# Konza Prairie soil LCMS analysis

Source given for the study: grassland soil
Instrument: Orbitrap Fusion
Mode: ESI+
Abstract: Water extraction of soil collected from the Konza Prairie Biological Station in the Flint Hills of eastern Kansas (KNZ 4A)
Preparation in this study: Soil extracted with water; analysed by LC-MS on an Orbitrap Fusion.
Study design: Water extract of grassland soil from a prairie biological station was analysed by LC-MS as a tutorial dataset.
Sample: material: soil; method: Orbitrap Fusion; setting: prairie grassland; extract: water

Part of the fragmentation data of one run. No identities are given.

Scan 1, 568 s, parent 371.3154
minor: 72.955, 147.047, 175.003, 186.962, 192.781, 202.942, 205.074, 211.041, 216.919, 226.979, 233.146, 281.823, 284.000, 294.900, 295.974, 307.030 | major: 101.123, 110.935, 127.984, 128.909, 186.097, 284.986

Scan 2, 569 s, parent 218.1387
minor: 73.951, 81.957, 99.138, 109.053, 111.063, 114.078, 118.994, 123.063, 125.996, 135.977, 137.013, 146.999, 172.016, 200.102 | major: 127.998, 153.998, 182.007

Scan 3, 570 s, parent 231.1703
minor: 85.013, 86.022, 88.017, 99.994, 110.131, 124.993, 144.022, 154.084, 167.934, 171.009, 187.109, 189.117, 196.985, 213.099 | major: 59.890, 69.923, 83.964, 115.978, 126.030, 130.002, 172.024, 196.014

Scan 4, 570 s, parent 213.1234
minor: 102.942, 115.982, 120.892, 135.041 | major: 69.884

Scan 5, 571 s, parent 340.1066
minor: 127.920, 175.004, 181.896, 183.909, 198.171, 200.898, 211.916, 214.912, 216.056, 216.954, 220.017, 228.896, 232.955, 233.991, 243.180, 256.119, 257.805, 282.135, 285.996, 294.097 | major: 201.981, 242.033

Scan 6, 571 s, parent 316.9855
minor: 156.965, 162.817, 184.854, 186.984, 204.038, 204.922, 210.804, 228.003, 229.153, 231.137, 253.248, 266.989, 274.139, 300.035, 302.984 | major: 202.933, 208.902, 212.911, 240.949, 258.776, 271.109, 288.994

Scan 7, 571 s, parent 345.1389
minor: 81.060, 86.942, 146.118, 186.889, 204.758, 265.084, 283.940, 285.099, 286.986 | major: 82.957, 98.905, 111.127, 129.000, 147.019, 153.030, 164.985, 182.980, 216.872, 227.942, 232.832, 268.924, 327.921

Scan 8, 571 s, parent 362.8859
minor: 127.983, 159.069, 200.938, 245.042, 251.066, 331.168 | major: 68.996, 129.067, 130.159, 146.998, 147.924, 148.997, 184.157, 186.851, 204.902, 214.912, 232.878, 240.938, 246.856, 266.789, 301.017, 303.122

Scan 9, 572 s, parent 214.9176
minor: 54.903, 69.907, 197.923 | major: 71.991, 116.113

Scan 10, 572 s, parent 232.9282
minor: 84.028, 125.972, 126.918, 129.920, 130.923, 144.948, 156.928, 174.936, 176.198, 190.930, 194.814, 201.003, 204.913 | major: 74.013, 85.998, 100.003, 102.960, 128.963, 147.024, 158.873, 176.920, 186.949

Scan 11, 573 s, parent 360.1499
minor: 90.961, 97.011, 98.959, 104.969, 109.025, 114.906, 147.017, 171.037, 202.096, 210.233, 216.891, 227.947, 235.082, 245.154, 252.089, 253.929, 262.277, 281.948 | major: 84.868, 126.930, 144.940, 162.900

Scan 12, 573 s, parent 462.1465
minor: 72.977, 90.937, 148.951, 166.869, 222.972, 225.066, 324.970, 342.899 | major: 340.993, 358.903

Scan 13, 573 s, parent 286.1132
minor: 60.909, 68.966, 70.901, 72.887, 80.986, 91.034, 98.955, 108.897 | major: 84.943, 96.987, 126.954, 144.900

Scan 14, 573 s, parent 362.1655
minor: 60.932, 83.029, 85.031, 86.947, 103.108, 116.959, 168.791, 185.069, 186.981, 189.087, 204.828, 212.162, 216.865, 256.972, 286.030, 300.171 | major: 99.013, 110.930, 129.053, 146.950, 164.978, 182.968

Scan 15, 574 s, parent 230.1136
minor: 57.946, 69.877, 82.018, 82.932, 84.880, 93.119, 96.913, 98.960, 100.062, 111.054, 115.949, 124.988, 127.062, 142.977, 149.001, 152.977, 166.987, 184.111, 194.978, 212.009 | major: 170.937, 195.997

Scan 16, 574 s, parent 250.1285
minor: 58.923, 60.012, 82.911, 84.887, 98.949, 99.928, 102.978, 117.927, 130.105, 140.114, 143.026, 144.041, 147.974, 161.145, 162.174, 176.096, 176.963, 189.843, 205.989, 218.084 | major: 128.128, 204.105

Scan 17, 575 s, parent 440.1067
minor: 68.892, 72.916, 80.976, 96.886, 99.028, 181.046, 182.007, 198.059, 231.874, 257.781, 260.881, 276.229, 288.931, 293.735, 332.906 | major: 84.942, 109.040, 126.993, 144.918

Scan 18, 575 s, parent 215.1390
minor: 198.082 | major: 69.961, 71.994, 115.986

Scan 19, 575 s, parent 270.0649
minor: 82.943, 109.014, 121.091, 153.966, 160.861, 184.043, 213.984, 215.196, 219.818, 220.795, 223.853, 252.256 | major: 94.969, 129.149, 188.992, 192.932, 202.060, 210.008, 211.874, 216.195, 216.857, 241.990

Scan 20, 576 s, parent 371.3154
minor: 73.071, 142.886, 199.074, 218.815, 251.223, 259.049, 276.710 | major: 90.949, 100.992, 110.958, 128.991, 146.956, 174.853, 186.824, 192.922, 200.944, 204.839, 216.920, 222.942, 285.007, 294.986, 312.786

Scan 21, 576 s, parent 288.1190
minor: 84.982, 99.088, 116.011, 127.044, 141.077, 147.016, 155.018, 157.087, 165.031, 184.044, 187.972, 193.991, 197.986, 201.990, 211.936, 215.838, 228.026, 228.859, 241.885, 270.076 | major: 69.907, 217.085

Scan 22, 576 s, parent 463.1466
minor: 73.025, 90.983, 148.895, 149.884, 166.894, 223.981, 224.986, 226.914, 288.761, 302.906, 304.920, 325.186, 325.988, 340.920, 354.946, 362.884, 386.890, 417.151, 429.878 | major: 342.041, 358.891, 359.921

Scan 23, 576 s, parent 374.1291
minor: 60.980, 80.971, 85.926, 90.874, 112.957, 114.958, 117.107, 127.063, 128.902, 131.019, 145.010, 158.907, 244.084, 262.116, 278.112, 282.948, 296.047, 298.050, 328.196, 356.130 | major: 84.915, 140.965

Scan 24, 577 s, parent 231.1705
minor: 69.918, 72.009, 84.049, 88.010, 115.934, 125.024, 125.941, 130.081, 132.136, 170.941, 172.064, 196.102, 196.943, 213.047 | major: 99.904

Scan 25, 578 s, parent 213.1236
minor: 102.895, 116.051, 121.098 | major: 69.894

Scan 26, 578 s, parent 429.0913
minor: 172.944, 186.899, 208.939, 215.031, 260.849, 274.903, 288.863, 293.001, 295.054, 304.898, 310.230, 316.794, 320.814, 325.211, 354.357, 359.024, 365.006 | major: 98.883, 220.904, 238.926, 322.938, 383.017

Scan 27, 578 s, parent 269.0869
minor: 82.961, 129.012, 144.965, 146.872, 236.736 | major: 68.917, 85.051, 148.812, 158.815, 162.977, 176.818, 180.795, 186.821, 190.863, 194.866, 204.795, 208.991, 214.869, 222.785, 232.848, 250.803, 269.083

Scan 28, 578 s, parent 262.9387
minor: 141.047, 141.973, 147.067, 150.894, 155.018, 186.223, 207.016, 222.878, 230.945 | major: 84.093, 133.953, 158.837, 171.025, 176.814, 184.812, 186.916, 188.113, 188.925, 200.944, 202.943, 204.908, 234.809

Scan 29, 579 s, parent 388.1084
minor: 70.981, 72.889, 101.042, 113.044, 130.861, 158.952, 176.959, 238.789, 250.938, 268.739, 284.961, 285.960, 298.247, 310.698, 326.131, 341.877, 354.959, 356.028 | major: 111.064, 129.012, 140.890, 147.017

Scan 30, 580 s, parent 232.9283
minor: 68.943, 74.063, 99.918, 127.033, 130.087, 140.892, 142.979, 156.942, 168.929, 172.978, 178.957, 187.009, 190.903, 194.861, 204.860, 219.042 | major: 84.913, 86.019, 129.022, 146.944, 158.974, 176.840
